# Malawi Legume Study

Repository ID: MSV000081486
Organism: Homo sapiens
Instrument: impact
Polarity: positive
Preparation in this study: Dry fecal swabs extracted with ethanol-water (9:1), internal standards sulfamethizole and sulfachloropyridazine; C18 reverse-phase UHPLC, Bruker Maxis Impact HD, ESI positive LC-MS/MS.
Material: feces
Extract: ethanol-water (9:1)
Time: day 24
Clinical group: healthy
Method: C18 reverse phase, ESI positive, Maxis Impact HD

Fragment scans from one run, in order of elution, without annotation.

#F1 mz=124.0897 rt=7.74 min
83.0632,25 / 96.0542,9 / 107.0573,9 / 124.0891,999

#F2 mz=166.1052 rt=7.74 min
83.0598,37 / 107.0621,29 / 122.0737,29 / 124.0883,620 / 126.0151,36 / 126.0789,66 / 137.9674,40 / 148.0931,79 / 149.0924,31 / 166.1014,999

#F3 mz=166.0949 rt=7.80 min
81.0409,101 / 84.0448,29 / 94.0686,63 / 103.0565,29 / 123.0935,76 / 124.0891,999 / 125.0704,52 / 125.0880,29 / 125.1067,40 / 126.0800,32 / 148.0896,101 / 149.0660,44

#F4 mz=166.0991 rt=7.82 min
84.0453,34 / 102.9709,42 / 120.0898,32 / 123.0795,63 / 124.0886,945 / 125.0731,56 / 125.0929,49 / 126.0746,46 / 148.0943,31 / 152.0078,27 / 166.0999,999

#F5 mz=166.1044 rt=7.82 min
83.0590,88 / 84.0441,40 / 106.0687,55 / 107.0604,41 / 124.0885,999 / 125.0751,139 / 130.9657,28 / 148.0900,83 / 149.0952,38

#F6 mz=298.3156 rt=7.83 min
80.9491,72 / 83.0841,69 / 110.1095,46 / 125.9771,46 / 134.1070,49 / 157.0562,61 / 180.0536,43 / 185.1308,56 / 186.1866,84 / 192.1297,66 / 199.1286,43 / 200.1360,97 / 241.9721,43 / 252.0145,51 / 253.2701,74 / 256.2632,138 / 257.2832,56 / 258.2790,69 / 280.3010,46 / 298.3171,999

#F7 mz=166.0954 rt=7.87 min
80.9482,32 / 83.0612,51 / 84.0465,110 / 124.0572,51 / 124.0909,999 / 125.0708,169 / 135.0921,37 / 148.0977,71

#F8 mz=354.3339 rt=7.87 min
75.0270,149 / 77.0067,126 / 79.0227,120 / 83.0872,82 / 93.0386,76 / 95.0169,105 / 99.0654,167 / 117.0733,111 / 131.0874,117 / 131.1652,105 / 135.0881,64 / 141.0985,62 / 145.1091,108 / 158.9634,67 / 211.1421,64 / 235.0923,108 / 243.1957,73 / 277.1507,59 / 295.2858,111 / 307.1992,62 / 310.0385,59 / 313.1881,85 / 313.2938,240 / 331.3093,999 / 331.3549,70 / 332.3138,316 / 333.3091,103 / 354.3314,559

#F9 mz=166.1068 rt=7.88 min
80.9482,51 / 123.0923,44 / 124.0889,999 / 125.0751,28 / 125.0919,56 / 148.0693,30 / 148.0919,72

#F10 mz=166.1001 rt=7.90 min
83.0654,127 / 84.0468,42 / 85.0414,40 / 92.9506,68 / 107.0622,40 / 121.0806,68 / 123.0952,45 / 124.0534,34 / 124.0897,999 / 125.0944,81 / 148.0904,98 / 150.0701,42 / 166.1023,852

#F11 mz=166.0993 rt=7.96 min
83.0620,27 / 84.0463,64 / 124.0891,999 / 125.0876,68 / 126.0921,28 / 148.0935,41 / 166.1001,789

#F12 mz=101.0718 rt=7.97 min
76.6713,97 / 101.0736,999

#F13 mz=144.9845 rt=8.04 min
89.0635,79 / 102.0671,102 / 103.0538,64 / 103.9558,47 / 121.9688,999 / 122.9656,70 / 130.0226,53 / 131.9656,76 / 144.9851,292

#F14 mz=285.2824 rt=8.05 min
80.9508,54 / 81.0712,69 / 89.0632,89 / 97.1037,83 / 104.0788,63 / 111.0830,48 / 111.1140,48 / 116.1036,86 / 121.0888,69 / 131.1059,66 / 149.1356,81 / 153.1387,104 / 163.1377,81 / 184.8934,48 / 201.0851,48 / 210.1997,95 / 215.1111,63 / 220.0007,51 / 228.1562,66 / 235.2202,86 / 242.9391,69 / 243.1096,60 / 267.1714,72 / 268.2657,72 / 285.2866,999

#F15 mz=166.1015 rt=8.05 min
83.0486,51 / 123.0957,46 / 124.0885,829 / 124.1158,25 / 125.0861,267 / 126.0594,38 / 148.0900,95 / 166.1026,999

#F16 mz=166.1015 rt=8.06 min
84.0388,29 / 85.0417,26 / 97.0791,27 / 107.0625,24 / 109.0817,28 / 123.0796,22 / 124.0896,999 / 125.0751,118 / 125.9831,26 / 140.0924,31 / 148.0898,30 / 149.0719,24 / 151.0195,34 / 166.1014,837

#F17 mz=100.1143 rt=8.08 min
83.0864,999 / 84.9147,355 / 100.1155,866

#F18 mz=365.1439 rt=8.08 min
90.9766,93 / 93.0565,61 / 142.9453,102 / 158.9667,128 / 159.1232,74 / 159.9176,54 / 182.1261,64 / 184.8915,102 / 226.9589,170 / 248.9580,99 / 293.1379,67 / 305.1190,96 / 320.2292,128 / 321.1643,86 / 321.9203,74 / 330.1020,67 / 341.8370,80 / 347.2336,58 / 363.1479,96 / 363.1731,70 / 365.1467,999

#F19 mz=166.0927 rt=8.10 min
81.0695,46 / 83.0605,68 / 107.0671,38 / 108.0153,48 / 120.0477,30 / 123.0785,53 / 124.0893,999 / 125.0744,103 / 125.0888,111 / 126.0931,41 / 148.0895,214

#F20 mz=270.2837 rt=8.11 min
95.0897,83 / 132.9960,55 / 135.0025,33 / 148.0481,38 / 189.1106,35 / 211.9738,27 / 224.0719,33 / 230.1452,93 / 246.9333,33 / 252.9849,43 / 254.2475,45 / 270.2860,999

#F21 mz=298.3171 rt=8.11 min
109.1038,190 / 115.0772,54 / 138.0935,85 / 159.1211,65 / 182.0170,75 / 214.1220,61 / 219.0382,65 / 228.9599,71 / 263.1430,68 / 282.2283,75 / 298.3153,999

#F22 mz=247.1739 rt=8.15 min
80.9508,47 / 83.0600,41 / 85.0288,61 / 124.0554,61 / 124.0894,999 / 125.0883,177 / 126.0268,51 / 130.0709,37 / 148.0893,138 / 149.0935,39 / 160.0921,49 / 177.0835,65 / 188.9930,39 / 190.0191,53 / 201.0790,77 / 206.0985,59 / 231.1012,81 / 247.1768,242

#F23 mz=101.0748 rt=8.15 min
83.0871,176 / 97.0092,67 / 101.0731,999

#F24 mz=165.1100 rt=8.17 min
83.0634,70 / 107.0595,379 / 124.0893,999 / 125.0705,189 / 125.0858,198 / 148.0870,106 / 149.0979,70

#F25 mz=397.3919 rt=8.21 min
81.0707,92 / 85.1095,136 / 99.1105,92 / 111.1180,140 / 123.1185,102 / 135.1175,140 / 147.1183,245 / 148.1243,177 / 149.1377,112 / 161.1342,177 / 176.9774,112 / 190.0237,102 / 208.0549,130 / 215.1788,123 / 235.2525,130 / 238.9866,85 / 243.2250,109 / 258.2261,140 / 273.1730,126 / 275.2747,89 / 287.2754,170 / 337.3546,116 / 338.1808,112 / 350.2643,95 / 357.2008,99 / 375.7577,89 / 395.2936,89 / 397.3871,999

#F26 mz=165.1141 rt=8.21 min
82.0440,59 / 107.0531,68 / 123.0954,61 / 124.0886,999 / 135.0584,93 / 148.0894,84 / 165.1140,223

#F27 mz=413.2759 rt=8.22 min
81.0752,71 / 90.9795,64 / 109.1071,91 / 126.0721,56 / 140.9774,88 / 149.1391,47 / 163.0772,56 / 167.1123,56 / 171.1227,42 / 207.0132,47 / 237.0862,101 / 242.8273,61 / 301.1454,66 / 301.1680,69 / 323.2536,56 / 325.1668,47 / 346.9961,49 / 371.2973,39 / 409.7448,42 / 411.1791,44 / 411.2319,71 / 411.4112,54 / 413.2735,999

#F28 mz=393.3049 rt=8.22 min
109.1044,36 / 121.0231,40 / 149.0266,999 / 151.1820,28 / 167.0397,128 / 169.0420,27 / 192.0687,41 / 195.1090,54 / 223.1313,38 / 242.8511,25 / 243.2186,47 / 258.0552,30 / 313.1760,47 / 333.0989,32 / 354.1587,30 / 375.2535,35 / 377.3213,36 / 377.3426,40 / 385.3492,47 / 391.1995,43 / 391.2268,38 / 391.2736,30 / 393.3069,388

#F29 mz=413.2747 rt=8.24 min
80.9468,49 / 90.9544,59 / 109.0977,123 / 111.0814,87 / 146.1027,56 / 153.0306,51 / 158.9654,54 / 171.0094,51 / 186.0406,82 / 192.0236,46 / 237.1163,69 / 274.9565,49 / 287.8707,64 / 292.1663,54 / 297.9021,41 / 299.1858,82 / 301.1473,90 / 304.2373,56 / 308.9143,56 / 336.2742,59 / 345.2313,69 / 355.1648,90 / 355.8018,56 / 361.1915,74 / 404.3200,74 / 411.3108,46 / 413.2735,999

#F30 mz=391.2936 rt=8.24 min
80.9496,63 / 85.1028,79 / 109.0922,110 / 113.1339,79 / 149.0255,999 / 150.0268,66 / 151.0296,72 / 167.0427,141 / 174.0930,50 / 184.8925,207 / 226.9641,63 / 263.1318,75 / 285.8227,63 / 305.8422,57 / 308.8734,60 / 333.1532,72 / 372.0557,113 / 372.2275,63 / 389.1913,50 / 389.2245,57 / 389.2588,88 / 391.2971,160

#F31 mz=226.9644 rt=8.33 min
90.9784,999 / 98.0985,81 / 117.9831,89 / 143.9620,83 / 158.9660,206 / 170.0906,45 / 184.0332,56 / 187.1003,47 / 211.1132,45 / 226.9616,70

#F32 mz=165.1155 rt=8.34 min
80.9323,71 / 81.0396,110 / 82.0686,96 / 83.0610,68 / 84.0466,117 / 123.0905,71 / 124.0896,999 / 125.0909,235 / 148.0610,110 / 148.0909,483 / 165.1152,963

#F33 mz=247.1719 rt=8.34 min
109.1036,56 / 124.0888,999 / 125.0915,147 / 147.0928,43 / 148.0036,48 / 148.0892,240 / 148.1134,58 / 149.0914,91 / 164.9726,43 / 165.0814,53 / 165.1250,51 / 174.1091,43 / 180.9232,43 / 189.1167,182 / 205.1133,56 / 247.1684,86

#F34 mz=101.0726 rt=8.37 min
83.0865,141 / 94.0004,44 / 101.0724,999

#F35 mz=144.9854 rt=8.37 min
85.0252,50 / 85.0387,149 / 104.0479,136 / 121.9678,999 / 123.9669,121 / 131.9418,40 / 131.9626,123 / 144.9871,261

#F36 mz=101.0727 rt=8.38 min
83.0842,122 / 101.0725,999

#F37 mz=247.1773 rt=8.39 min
80.9518,65 / 107.0630,50 / 107.9661,46 / 122.0602,46 / 124.0898,999 / 125.0924,133 / 136.0821,41 / 139.9941,65 / 163.1049,78 / 165.1180,76 / 178.1316,57 / 181.9821,39 / 189.1166,61 / 190.0927,70 / 202.1137,46 / 204.1338,59 / 205.0536,35 / 206.1462,100 / 220.0591,44 / 224.2094,46 / 234.1091,44

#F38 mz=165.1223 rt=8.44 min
83.0604,58 / 84.0430,28 / 107.0632,65 / 123.0960,91 / 124.0523,55 / 124.0904,999 / 125.0788,218 / 147.0943,47 / 148.0916,255 / 165.1191,443

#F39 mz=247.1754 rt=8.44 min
80.9476,60 / 83.0608,50 / 107.0624,48 / 107.9702,50 / 123.8818,35 / 124.0271,42 / 124.0910,999 / 125.0909,160 / 136.9702,35 / 137.0777,71 / 148.0927,73 / 165.1242,94 / 206.1544,42 / 207.1494,54 / 208.1492,46 / 247.1745,102

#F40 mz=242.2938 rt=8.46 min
85.1020,51 / 90.9786,114 / 125.1199,70 / 127.0787,76 / 205.1266,67 / 225.0919,82 / 242.2921,999

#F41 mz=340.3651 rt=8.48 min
80.9513,25 / 88.0793,37 / 103.0429,25 / 123.0458,26 / 130.1252,23 / 136.0863,27 / 137.0458,44 / 165.0928,32 / 186.0882,37 / 196.0981,23 / 224.9666,21 / 244.8390,21 / 245.2350,41 / 248.1282,35 / 254.1504,24 / 270.9931,24 / 279.1267,25 / 299.1341,22 / 302.8358,23 / 320.8811,30 / 338.0122,24 / 338.0791,29 / 338.1200,81 / 338.2718,25 / 338.3506,75 / 340.3643,999

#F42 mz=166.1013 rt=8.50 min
83.0635,55 / 85.0387,27 / 124.0890,999 / 125.0756,40 / 125.0918,79 / 148.0898,88 / 149.0736,38 / 166.0994,964

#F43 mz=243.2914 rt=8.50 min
85.1023,185 / 86.1057,340 / 87.9583,278 / 93.0026,453 / 107.9637,237 / 133.9725,288 / 142.1664,216 / 145.0602,257 / 174.9929,216 / 184.8873,257 / 199.0989,350 / 213.9832,268 / 241.1464,216 / 243.2905,999

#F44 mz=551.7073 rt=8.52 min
81.0334,91 / 133.1051,61 / 157.1025,87 / 171.0121,65 / 175.1345,140 / 186.1254,140 / 204.0365,73 / 204.1320,65 / 215.1461,69 / 244.1628,110 / 255.9342,61 / 270.1982,71 / 273.1902,73 / 279.0912,83 / 282.2845,130 / 296.2618,65 / 298.3471,124 / 302.2173,106 / 488.9064,61 / 510.3292,69 / 521.5563,89 / 530.3445,104 / 535.5183,61 / 537.4070,61 / 548.5478,85 / 551.7120,999

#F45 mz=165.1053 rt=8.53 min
81.0391,22 / 107.0629,48 / 122.9756,26 / 123.0932,23 / 124.0862,999 / 138.0546,27 / 139.0874,33 / 147.1018,56 / 148.0846,167 / 150.0145,41

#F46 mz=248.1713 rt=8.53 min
110.0682,40 / 123.0757,118 / 124.0673,107 / 124.0877,999 / 125.0655,36 / 125.0868,63 / 148.0912,141 / 177.1274,38 / 180.9830,34 / 185.0590,50 / 189.1107,94 / 190.1022,61 / 200.8706,38 / 203.1020,40 / 206.1420,88 / 207.0909,44 / 213.0087,42 / 230.1455,40 / 231.1245,34 / 248.1677,38

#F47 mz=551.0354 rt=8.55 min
80.9477,333 / 97.0945,440 / 101.0592,466 / 111.1511,386 / 117.0917,999 / 157.1080,413 / 169.0333,346 / 186.1272,666 / 210.0896,373 / 226.9499,679 / 244.1668,865 / 258.1643,440 / 283.2803,426 / 285.8119,360 / 286.8438,440 / 300.3003,373 / 304.7554,400 / 353.1477,346 / 382.0196,360 / 384.7450,546 / 436.9423,426 / 447.2970,586 / 535.5217,453 / 551.0362,906

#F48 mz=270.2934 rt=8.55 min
80.9464,194 / 107.0563,142 / 113.1006,224 / 121.0947,239 / 125.0560,179 / 126.0671,157 / 135.0079,246 / 144.1357,209 / 147.1166,261 / 148.0909,440 / 159.0522,201 / 172.1584,164 / 184.8948,119 / 188.0555,239 / 188.0772,201 / 191.1785,157 / 229.0995,239 / 230.1423,999 / 256.9049,343

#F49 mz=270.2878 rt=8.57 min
85.0647,630 / 124.0832,630 / 125.0622,413 / 135.0034,369 / 148.0858,478 / 149.0691,673 / 151.0891,543 / 152.0100,456 / 184.8864,782 / 190.1012,521 / 197.1006,434 / 198.0603,521 / 211.1015,630 / 229.1406,543 / 230.1380,999 / 249.1808,630

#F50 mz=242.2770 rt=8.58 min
85.1007,999 / 107.9655,223 / 137.8991,342 / 175.0857,263 / 184.8802,263 / 212.2377,381 / 213.9808,289

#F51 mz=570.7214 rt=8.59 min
80.9462,84 / 109.0987,104 / 117.0944,101 / 123.0798,101 / 140.0705,76 / 169.0448,89 / 170.9651,74 / 175.1352,137 / 176.0718,76 / 184.8896,94 / 186.1232,378 / 208.9609,89 / 215.1460,124 / 233.0840,81 / 233.1848,213 / 261.9826,94 / 280.0749,76 / 286.8723,86 / 309.1602,155 / 336.9984,122 / 387.3011,79 / 487.3488,76 / 505.3314,91 / 526.6575,79 / 567.3013,84 / 568.4200,160 / 568.5608,86 / 570.7159,999
